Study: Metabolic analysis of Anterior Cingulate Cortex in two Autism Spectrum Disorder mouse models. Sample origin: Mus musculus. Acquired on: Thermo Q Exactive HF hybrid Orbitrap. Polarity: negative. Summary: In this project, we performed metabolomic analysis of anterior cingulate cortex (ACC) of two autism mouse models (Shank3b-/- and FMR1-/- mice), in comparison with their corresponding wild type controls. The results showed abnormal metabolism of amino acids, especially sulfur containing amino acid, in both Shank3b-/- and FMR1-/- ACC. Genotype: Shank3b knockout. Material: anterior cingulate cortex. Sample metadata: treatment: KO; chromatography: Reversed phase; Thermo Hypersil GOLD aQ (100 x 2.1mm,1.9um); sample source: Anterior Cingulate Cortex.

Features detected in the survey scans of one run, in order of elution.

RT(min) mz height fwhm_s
9.62 235.9091 1.5e5 4
9.62 962.8977 1.3e5 2
9.62 1134.8013 1.2e5 2
9.63 885.5845 2.6e5 1
9.63 851.7134 1.2e5 2
9.63 1054.4129 1.1e5 4
9.63 1010.1197 1.3e5 2
9.64 885.4253 2.1e5 1
9.64 851.5256 2.0e5 5
9.64 851.6771 1.2e5 2
9.64 1006.4864 1.2e5 7
9.64 819.8006 1.7e5 5
9.64 1006.5779 1.2e5 2
9.64 1134.3018 1.1e5 6
9.65 888.7848 1.6e5 3
9.65 763.4355 1.3e5 3
9.65 116.9071 1.9e5 2
9.65 115.9171 1.3e5 3
9.66 225.0084 1.8e5 5
9.66 460.1774 1.5e5 4
9.66 822.9839 1.9e5 3
9.67 820.0221 1.2e5 4
9.67 822.9105 1.2e5 2
9.67 962.7653 1.1e5 3
9.68 888.7442 1.5e5 2
9.69 888.7051 1.6e5 1
9.69 820.0601 1.1e5 4
9.69 432.1822 4.7e5 4
9.69 819.7644 1.6e5 3
9.73 115.9244 2.7e5 3
9.73 115.9269 1.4e5 2
9.73 116.9071 1.7e5 4
9.73 235.9119 1.3e5 6
9.74 236.0426 1.3e5 7
9.75 115.9164 1.3e5 9
9.76 187.1344 2.1e5 4
9.77 229.1452 2.2e5 5
9.77 151.0406 1.5e5 6
9.79 235.9054 1.1e5 3
9.81 287.1443 1.6e5 4
9.81 241.0548 1.2e5 4
9.82 235.9081 1.5e5 13
9.83 160.9392 2.0e5 8
9.85 201.1137 1.2e5 5
9.88 116.9065 1.8e5 4
9.88 115.9258 1.4e5 7
9.91 115.9439 2.8e5 6
9.92 235.9059 1.3e5 4
9.92 115.9241 3.0e5 1
9.92 236.0407 1.5e5 14
9.95 116.9519 1.7e5 8
9.95 115.9164 1.5e5 20
9.95 173.1188 2.1e5 4
9.96 115.8992 2.6e5 4
9.96 116.9065 1.7e5 2
9.96 235.9101 1.3e5 14
9.98 115.9440 2.8e5 5
9.98 116.9521 1.8e5 5
10.00 199.1345 1.7e5 6
10.00 297.1352 1.5e5 5
10.01 115.8988 2.8e5 5
10.01 116.9062 1.7e5 6
10.04 221.0825 2.0e5 4
10.05 228.1611 1.1e6 4
10.07 115.9439 2.8e5 5
10.07 116.9519 1.8e5 9
10.07 241.0738 1.3e5 5
10.09 115.9167 1.4e5 6
10.09 115.9171 1.4e5 3
10.09 236.0363 1.1e5 5
10.10 235.9058 1.2e5 5
10.12 115.9162 1.7e5 5
10.13 129.0926 7.8e5 7
10.14 115.8990 2.8e5 6
10.14 116.9066 1.8e5 10
10.16 149.0100 3.7e5 4
10.16 160.9392 2.1e5 4
10.17 165.0414 5.6e5 4
10.20 387.2400 1.2e5 5
10.21 236.0395 1.5e5 18
10.22 115.9163 1.5e5 10
10.28 141.0927 1.5e5 15
10.28 163.0770 1.3e5 7
10.34 115.9433 2.9e5 10
10.38 115.9166 1.4e5 10
10.39 472.2388 1.8e5 5
10.39 116.9528 1.5e5 4
10.39 236.0424 1.1e5 3
10.40 160.9392 2.2e5 2
10.41 116.9055 1.8e5 7
10.41 274.0490 1.1e5 4
10.43 115.9167 1.6e5 10
10.45 160.9392 2.0e5 2
10.46 369.2292 5.5e5 6
10.46 115.8980 2.9e5 5
10.47 236.0366 1.1e5 2
10.48 236.0395 1.4e5 12
10.48 370.2325 1.2e5 5
10.49 115.9171 1.3e5 2
10.49 223.0290 2.0e5 5
